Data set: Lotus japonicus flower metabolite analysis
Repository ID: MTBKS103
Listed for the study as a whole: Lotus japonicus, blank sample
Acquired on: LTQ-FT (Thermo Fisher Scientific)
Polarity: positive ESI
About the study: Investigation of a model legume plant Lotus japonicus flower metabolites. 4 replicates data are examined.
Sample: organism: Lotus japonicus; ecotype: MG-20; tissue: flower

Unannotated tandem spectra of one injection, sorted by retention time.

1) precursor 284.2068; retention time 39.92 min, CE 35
133.089 158
177.122 115
239.106 10000
240.148 747

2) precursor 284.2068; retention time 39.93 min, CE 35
133.053 148
177.049 132
239.152 10000
240.157 792

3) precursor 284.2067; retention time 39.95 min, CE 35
133.165 179
239.166 10000
240.162 652

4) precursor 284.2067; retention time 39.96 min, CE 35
133.119 158
177.074 134
239.070 10000
240.101 752

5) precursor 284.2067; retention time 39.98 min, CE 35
133.158 158
177.107 120
239.115 10000
240.171 801

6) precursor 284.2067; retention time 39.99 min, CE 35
133.078 161
177.195 144
239.066 10000
240.139 794

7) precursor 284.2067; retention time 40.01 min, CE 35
133.108 148
239.123 10000
240.196 860

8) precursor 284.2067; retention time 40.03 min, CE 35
89.098 114
133.075 203
177.136 169
239.074 10000
240.106 782

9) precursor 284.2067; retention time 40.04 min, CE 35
133.098 172
177.143 116
239.125 10000
240.158 850

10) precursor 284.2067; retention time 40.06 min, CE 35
133.117 174
177.092 123
239.108 10000
240.204 786

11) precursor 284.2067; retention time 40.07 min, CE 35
133.144 205
177.001 120
239.132 10000
240.176 793

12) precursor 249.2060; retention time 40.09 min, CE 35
100.965 931
114.947 4009
116.098 314
117.047 1931
132.940 295
135.083 142
159.151 243
172.978 10000
174.183 580
175.136 1461
191.062 128
231.149 531

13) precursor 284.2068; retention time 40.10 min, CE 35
133.031 147
177.197 100
239.129 10000
240.186 816

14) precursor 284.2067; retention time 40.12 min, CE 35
133.066 157
239.128 10000
240.153 814

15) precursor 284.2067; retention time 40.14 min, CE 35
133.064 171
177.079 157
239.160 10000
240.262 762

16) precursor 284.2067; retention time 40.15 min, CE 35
133.045 178
177.215 125
239.103 10000
240.178 892

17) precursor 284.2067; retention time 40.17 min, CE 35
133.056 198
177.142 106
239.135 10000
240.107 783

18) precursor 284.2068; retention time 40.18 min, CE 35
133.142 172
239.176 10000
240.120 780

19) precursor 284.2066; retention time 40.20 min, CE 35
133.143 165
177.185 139
239.094 10000
240.094 838

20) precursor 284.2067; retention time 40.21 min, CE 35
133.016 159
177.109 102
239.115 10000
240.130 815

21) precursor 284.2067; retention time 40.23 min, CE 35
133.073 181
177.051 126
239.172 10000
240.150 685

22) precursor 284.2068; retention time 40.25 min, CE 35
89.050 104
133.152 213
177.160 136
239.113 10000
240.202 793

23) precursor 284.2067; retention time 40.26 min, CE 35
89.078 124
133.102 210
177.029 158
239.121 10000
240.107 821

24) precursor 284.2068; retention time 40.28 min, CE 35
88.985 105
133.040 213
239.173 10000
240.117 815

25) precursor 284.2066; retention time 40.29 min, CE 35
133.123 184
177.014 168
239.137 10000
240.104 894

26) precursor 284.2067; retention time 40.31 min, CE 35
133.150 178
239.094 10000
240.105 804

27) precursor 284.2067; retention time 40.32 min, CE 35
89.078 118
133.024 214
177.057 106
239.162 10000
240.129 793

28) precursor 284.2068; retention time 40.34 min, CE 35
133.155 165
177.094 112
239.130 10000
240.095 845

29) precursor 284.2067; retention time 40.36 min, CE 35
133.111 172
177.107 131
239.169 10000
240.252 845

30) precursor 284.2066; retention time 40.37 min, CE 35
133.078 162
177.170 124
239.103 10000
240.073 779
